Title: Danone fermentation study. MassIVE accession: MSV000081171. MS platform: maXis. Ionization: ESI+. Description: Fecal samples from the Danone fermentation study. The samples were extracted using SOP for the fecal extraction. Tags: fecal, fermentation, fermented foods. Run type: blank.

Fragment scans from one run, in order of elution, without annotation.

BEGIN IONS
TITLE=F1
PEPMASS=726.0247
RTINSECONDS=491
117.0918 15
135.1001 12
136.0863 17
157.1264 14
158.9642 15
175.1326 13
195.1466 13
226.9491 17
228.9673 12
233.1770 25
234.2042 14
253.8780 15
255.1613 15
302.2075 15
311.7433 14
313.1915 14
589.7641 17
680.3157 16
692.5441 15
722.4812 18
726.0237 100
END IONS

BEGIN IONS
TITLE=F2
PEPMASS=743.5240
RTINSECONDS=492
117.0903 45
157.1230 52
190.9220 73
224.1615 70
225.0496 47
226.9547 53
244.1505 50
270.9669 55
304.1702 57
308.3018 60
310.9940 45
322.8901 57
335.0453 55
412.9856 55
447.2903 58
472.9024 100
487.3386 73
493.9934 52
496.8419 45
554.3809 95
563.3987 48
580.8054 52
604.5007 53
621.3690 53
699.9710 57
720.1462 95
737.4879 63
738.2295 63
741.4984 47
END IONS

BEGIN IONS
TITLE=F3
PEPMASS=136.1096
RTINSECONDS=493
92.0888 3
117.9596 6
120.0854 2
121.0864 5
136.1126 100
END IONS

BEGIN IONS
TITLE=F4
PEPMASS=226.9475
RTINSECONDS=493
83.0888 9
90.9779 100
97.0977 9
100.0770 10
139.9887 5
144.1013 10
158.8164 10
158.9644 35
159.9682 5
161.9661 5
END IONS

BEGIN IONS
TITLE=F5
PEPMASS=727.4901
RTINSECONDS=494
87.0421 7
99.0776 7
108.0854 7
117.0924 10
175.1324 18
176.1398 5
226.9563 10
233.1707 5
253.8474 5
273.1897 14
313.1976 5
319.0483 5
337.1056 8
337.2432 8
363.9203 7
369.2504 6
445.2671 8
485.8293 5
505.3359 6
662.3464 5
679.4614 8
685.4471 6
692.6584 5
706.9675 5
717.9936 5
721.5573 5
723.3436 6
723.9501 6
724.6008 5
724.8291 7
725.4968 12
725.8318 25
725.8810 8
727.4919 100
END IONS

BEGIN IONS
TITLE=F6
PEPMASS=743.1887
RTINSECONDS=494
128.9504 37
145.9790 38
159.1387 57
186.1280 70
200.9543 47
226.9506 51
233.1684 43
282.1804 38
325.2160 43
357.9442 32
383.2586 41
389.2627 38
390.2543 49
409.2543 36
415.2375 38
437.2107 38
438.6906 33
467.3163 34
472.8942 33
474.9426 41
525.3015 38
525.8542 37
679.8087 42
680.1594 32
724.4939 39
737.5160 100
END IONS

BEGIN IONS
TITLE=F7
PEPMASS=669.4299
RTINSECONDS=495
87.0433 8
90.9758 3
145.0640 2
175.1293 2
177.1184 2
200.1297 3
203.1228 2
216.9238 2
226.9517 7
227.0897 2
227.9355 3
229.1425 2
233.0881 2
258.1140 3
269.0994 2
283.2626 2
311.2853 2
312.2970 3
327.2061 2
337.1057 2
343.9505 1
357.2012 2
362.9287 2
417.2555 2
525.8396 2
537.3243 2
605.8217 2
620.3066 2
631.1184 2
640.9260 2
646.4533 2
649.6516 1
666.9572 7
667.4641 6
669.4304 100
END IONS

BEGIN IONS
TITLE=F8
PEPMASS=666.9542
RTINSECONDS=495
87.0450 50
90.9736 11
128.9503 16
140.0768 11
158.9656 19
176.1204 14
184.8885 55
200.1204 23
226.9504 23
227.0646 12
230.1465 14
234.9998 12
253.0412 11
258.1571 16
261.1483 11
295.1490 11
311.3004 19
312.2994 18
329.2212 13
333.0105 12
337.1065 26
341.2004 13
342.4088 10
365.1309 14
457.7603 12
475.2858 12
562.9733 13
632.0920 12
646.4385 26
646.9272 16
658.4598 13
665.4346 11
666.9573 100
END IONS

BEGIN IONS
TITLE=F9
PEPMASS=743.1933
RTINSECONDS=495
116.0788 45
117.0918 57
184.8893 53
200.9602 54
226.9511 100
243.9489 53
273.1889 94
306.8855 41
336.9257 58
362.9310 46
390.7464 42
438.2840 52
447.2888 51
496.7998 39
550.7338 37
554.8880 61
582.3842 82
583.8881 41
678.3995 58
713.0377 41
726.1639 36
737.4421 34
737.5167 41
738.5134 36
739.5388 36
741.5178 39
END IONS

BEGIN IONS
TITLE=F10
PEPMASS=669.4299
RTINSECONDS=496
81.0323 2
87.0416 4
158.9641 2
184.8881 1
200.1190 2
203.1253 1
226.9480 3
254.8966 2
258.1660 2
261.1653 2
286.2189 1
287.1842 1
355.2018 1
362.9218 2
393.7426 1
401.9632 1
415.2424 1
475.2833 1
542.8784 1
564.8353 1
599.7981 1
633.3464 1
646.1959 1
646.4215 2
646.9341 3
647.4264 1
658.1336 1
661.5228 2
666.9498 14
667.4511 10
667.6420 1
669.4306 100
END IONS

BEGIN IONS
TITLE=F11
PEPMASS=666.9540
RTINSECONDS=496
81.0317 22
87.0457 48
128.9548 20
158.9647 27
200.9552 15
226.1176 21
226.9518 100
229.1432 26
244.2325 16
252.8720 23
258.1634 21
288.7260 17
311.2932 24
316.7036 18
337.1107 40
343.1933 20
362.9229 25
430.9152 16
443.2000 18
447.2269 17
463.9402 17
482.7646 18
498.9045 18
528.8523 17
601.1910 15
646.9355 37
649.4032 17
651.9739 19
662.9987 18
663.4115 37
664.4464 18
666.9497 96
END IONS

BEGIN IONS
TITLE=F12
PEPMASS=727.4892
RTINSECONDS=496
81.0326 8
117.0880 8
137.1049 8
140.0663 8
175.1390 8
184.8898 26
186.1195 15
214.1348 10
215.1559 12
226.9509 24
233.1767 11
284.8562 8
301.7010 10
302.7173 11
313.1915 8
320.8658 33
329.2393 8
337.1007 17
386.8579 9
389.2516 11
390.8766 9
409.2636 8
437.2028 8
447.2898 9
468.8127 8
484.1201 8
505.3389 8
553.3786 10
679.4812 11
685.4319 10
686.4666 15
723.6210 14
725.4323 10
725.5079 17
725.8251 23
727.4935 100
END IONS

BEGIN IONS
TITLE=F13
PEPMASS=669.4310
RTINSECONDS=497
87.0434 8
132.9804 1
175.1282 1
189.0142 1
200.1247 1
203.1260 1
226.9531 2
229.1429 1
362.9274 2
366.1349 1
402.8342 1
494.0831 1
498.8988 1
588.8809 1
591.3563 1
594.9099 1
641.2906 1
646.4272 2
646.9481 1
647.9424 1
661.4427 1
666.9583 11
667.1149 1
667.4572 7
669.4313 100
END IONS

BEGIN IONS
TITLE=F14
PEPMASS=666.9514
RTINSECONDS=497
87.0440 100
117.0577 10
117.0945 16
120.9844 9
145.0871 10
151.1040 9
200.1228 16
226.9544 30
229.1427 19
233.1868 12
300.6829 13
313.1891 12
337.1048 15
357.1959 18
361.2074 10
362.9188 13
399.2531 9
430.2953 9
469.1119 10
493.0607 13
530.8487 15
534.8608 9
646.4321 18
646.9272 9
647.9247 9
649.9950 10
661.3919 13
661.9271 10
666.9569 71
END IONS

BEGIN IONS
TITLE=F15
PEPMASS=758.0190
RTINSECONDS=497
82.9455 9
184.0716 22
198.1228 7
216.9308 11
221.0158 7
226.9531 51
287.1219 8
302.1969 23
328.1868 12
338.1071 7
365.1299 16
366.8105 7
367.9023 8
406.8455 7
428.7558 10
429.2805 8
484.7661 8
505.3330 13
520.3046 12
588.6733 16
594.7686 8
659.5079 8
675.9654 8
703.8869 11
712.7466 7
723.4576 15
727.5007 8
727.9969 7
733.3182 7
733.4249 10
747.0402 8
754.9886 8
755.4907 9
755.5308 17
756.5109 14
758.0178 100
END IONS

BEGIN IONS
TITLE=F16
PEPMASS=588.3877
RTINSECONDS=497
100.0828 5
128.9502 3
132.9847 5
158.9681 3
163.0972 3
184.8891 5
196.1106 7
200.0891 4
207.1036 4
226.9492 3
234.1756 4
241.1165 3
252.8752 5
258.1699 5
260.1237 6
293.2035 4
318.9274 5
321.8710 3
336.9735 4
346.7893 3
347.7841 3
352.8885 4
388.8628 9
420.8702 4
451.1198 3
458.6738 5
471.2236 3
485.2680 3
522.9798 4
546.8210 3
565.4410 4
585.3629 4
585.8762 5
588.3876 100
END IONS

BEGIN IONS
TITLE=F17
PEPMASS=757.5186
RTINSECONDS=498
86.0947 2
99.0803 6
117.0873 2
158.9665 5
176.1333 2
184.8895 2
198.0997 2
204.1548 3
206.9065 2
212.9526 2
216.9207 4
218.9172 2
226.9493 6
302.9413 3
312.0300 2
324.8101 2
336.9239 2
365.0955 4
365.1355 12
366.1484 3
373.2551 2
395.8172 2
406.4556 2
445.1144 2
579.2852 2
618.8522 2
624.8419 7
625.9261 2
670.9150 2
733.9552 3
747.0426 2
752.1355 4
755.4162 2
755.4912 3
755.5598 5
757.5222 100
END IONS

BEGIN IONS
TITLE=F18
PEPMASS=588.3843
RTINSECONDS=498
99.0764 4
153.0504 4
175.1328 5
195.1060 6
206.1252 4
206.1454 4
206.8962 5
215.1695 3
226.9268 3
235.1646 4
249.1575 4
264.1832 5
284.7930 4
289.1663 4
294.9429 4
305.8652 5
314.9670 4
320.8372 5
337.0707 5
352.9050 7
402.9099 5
422.8535 6
543.3376 4
548.8480 4
553.3873 5
561.2651 4
565.3446 4
565.3879 8
565.8815 12
565.9412 5
566.8931 4
567.6666 4
585.4664 5
586.4167 8
586.6892 5
588.3813 100
END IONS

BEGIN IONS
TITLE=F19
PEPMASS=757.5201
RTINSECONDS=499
117.0924 2
158.9624 1
175.1325 4
184.0735 2
184.8939 3
215.1368 1
215.1542 1
216.9209 2
226.9527 2
247.0420 1
252.8825 2
316.2049 1
324.8092 1
325.9415 1
331.1625 1
350.9709 1
365.1387 13
366.1426 2
399.2766 2
421.2415 1
422.8700 1
474.2874 1
561.3712 1
566.6747 1
588.9070 1
618.8161 2
626.8631 1
633.7707 1
641.4464 1
668.8606 1
669.9138 1
729.0147 1
749.7394 1
755.0432 7
755.5372 4
757.5208 100
END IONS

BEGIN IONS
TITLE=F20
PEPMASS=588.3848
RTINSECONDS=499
90.9782 6
102.0993 5
115.0724 4
124.1234 7
135.1004 5
140.0766 4
184.8879 13
223.1603 6
226.9497 5
231.0952 4
249.1544 3
252.8756 7
257.1194 3
293.7124 4
310.3091 8
314.2867 4
314.9946 4
315.1790 4
318.8659 6
336.9319 4
340.8665 4
346.7870 4
456.8311 3
527.3760 4
536.3632 4
536.8719 5
544.3545 3
565.3912 11
571.4091 5
586.4072 7
586.5433 3
586.6631 4
588.3892 100
END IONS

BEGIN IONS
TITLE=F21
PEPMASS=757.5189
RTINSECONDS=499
117.0919 2
157.0968 1
158.9647 2
176.1364 1
184.0765 1
216.9207 1
217.0460 1
218.9172 1
226.9483 3
233.1730 2
252.8725 1
284.9046 1
331.2257 1
334.8525 1
365.1395 3
378.9951 1
389.2790 1
414.7833 1
420.1071 1
472.9898 1
480.8620 1
505.3588 1
593.3709 1
624.8394 1
625.8693 1
710.0740 1
728.4826 2
743.6677 1
754.9493 1
755.0418 3
755.4289 1
755.5409 6
757.5215 100
END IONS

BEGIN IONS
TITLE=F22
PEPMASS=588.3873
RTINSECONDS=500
99.0797 10
120.9836 3
154.0950 3
157.1233 3
158.9649 5
164.9308 4
165.1201 3
175.9521 3
184.8894 7
189.0124 3
218.9269 3
226.9536 5
232.8914 3
235.1484 4
249.1564 3
252.8737 8
261.1099 3
282.2788 4
338.0970 3
369.2367 4
371.2305 3
387.1855 3
450.8031 3
504.7655 3
523.9437 3
528.8641 4
555.8437 3
565.3791 7
565.8752 4
583.9307 4
585.9223 11
586.4109 4
586.8657 7
588.3876 100
END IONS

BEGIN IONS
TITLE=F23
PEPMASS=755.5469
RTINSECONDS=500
90.9755 27
117.0899 29
175.1330 48
184.8898 34
215.1278 29
226.9465 39
233.1775 43
244.1765 25
256.9630 24
273.1743 28
322.2377 25
323.2103 25
331.7363 35
355.1264 26
357.1799 26
365.1404 60
366.8168 26
408.2634 24
420.8753 31
448.3146 23
467.7569 24
484.9991 22
503.3198 37
572.4019 24
719.4924 28
720.9861 22
737.4896 34
741.3209 25
751.4368 25
755.5508 100
END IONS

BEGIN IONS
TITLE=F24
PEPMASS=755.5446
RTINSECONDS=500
76.9164 35
81.0327 32
117.0895 36
158.9635 35
175.1285 31
176.1316 24
215.1487 60
216.9229 26
218.9182 25
226.9555 83
233.1746 47
244.1660 27
265.1809 28
271.1513 30
331.7278 26
365.1281 65
366.1401 26
371.2483 50
378.7854 25
413.2680 24
445.2314 36
447.9172 25
520.1450 27
545.3657 44
670.9680 30
691.9033 35
697.4641 26
706.2657 32
710.8304 29
747.6976 39
755.5374 100
END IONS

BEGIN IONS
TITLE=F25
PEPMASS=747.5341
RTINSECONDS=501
81.0333 5
101.0987 2
115.0770 3
117.0928 13
157.1185 2
158.9647 2
175.1280 2
186.1239 9
200.9520 4
215.1444 2
226.9537 4
310.8375 2
346.7832 2
413.2564 2
472.8942 2
583.8925 2
598.7006 2
604.3990 2
679.4792 2
681.3565 2
684.9423 2
738.4963 2
743.8728 2
744.1868 3
744.4740 3
744.5569 3
744.8454 77
744.9928 3
745.1033 3
745.1812 100
745.3527 2
745.4512 5
745.5155 55
745.6929 2
745.8533 31
END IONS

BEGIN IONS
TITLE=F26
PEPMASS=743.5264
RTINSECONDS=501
117.0921 100
175.1332 58
186.1280 63
200.9538 39
215.1562 42
226.9482 52
233.1834 21
244.1664 56
267.1694 29
273.1859 28
286.8617 22
302.2082 22
305.8736 25
331.2163 24
380.2424 28
429.2842 24
472.9050 33
495.8206 21
496.8301 24
505.3339 20
583.9069 21
612.9138 25
729.2951 24
737.5130 22
743.5336 63
END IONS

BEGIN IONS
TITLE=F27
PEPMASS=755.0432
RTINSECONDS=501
81.0305 27
117.0907 28
120.9872 20
163.0189 30
175.1340 43
215.1455 29
216.9228 16
226.9527 19
244.1606 28
271.1499 19
273.1648 35
291.2182 17
313.2072 22
330.2218 16
365.1416 73
389.2591 18
473.3132 17
488.8675 17
534.3692 17
647.4286 19
661.4412 21
679.4533 24
685.1715 16
717.9948 18
746.5211 24
750.1953 18
751.4620 21
755.0435 100
END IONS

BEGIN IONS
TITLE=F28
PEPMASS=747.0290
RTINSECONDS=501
81.0318 3
87.0446 3
99.0791 3
117.0914 8
175.1338 10
186.1265 5
187.1271 3
215.1427 5
226.9522 5
233.1770 4
244.1626 3
273.1839 5
302.2201 2
313.1922 2
380.2348 3
409.7693 3
438.2867 3
447.3039 3
505.3364 3
525.3608 3
554.3784 3
563.3707 3
583.4051 2
621.4231 3
679.4608 2
743.5289 3
743.8583 4
744.1704 3
744.4911 3
744.6717 2
744.8461 82
745.0287 3
745.1818 100
745.5129 82
END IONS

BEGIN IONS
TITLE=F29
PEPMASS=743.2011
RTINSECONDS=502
87.0468 38
117.0899 51
157.0983 31
158.9636 36
175.1315 97
184.8997 31
186.1234 100
215.1370 31
226.9505 67
233.1700 38
273.1891 58
284.8206 31
337.1030 35
351.2194 40
380.7526 54
383.2670 38
441.3058 30
447.2933 43
505.3377 39
554.8641 37
563.3810 63
621.4142 43
679.4615 54
737.5103 73
739.5005 42
741.3373 38
743.1988 64
END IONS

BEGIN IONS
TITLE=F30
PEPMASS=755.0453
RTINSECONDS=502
117.0904 57
158.9660 26
175.1315 34
184.0783 21
184.8837 16
186.1315 26
216.9267 17
233.1737 26
291.2159 22
313.1937 31
357.0837 18
366.1378 36
379.9326 18
386.7911 14
447.2863 17
479.9787 15
503.3191 17
572.8973 16
625.8423 14
747.0316 26
751.9677 15
752.4938 29
755.0389 100
END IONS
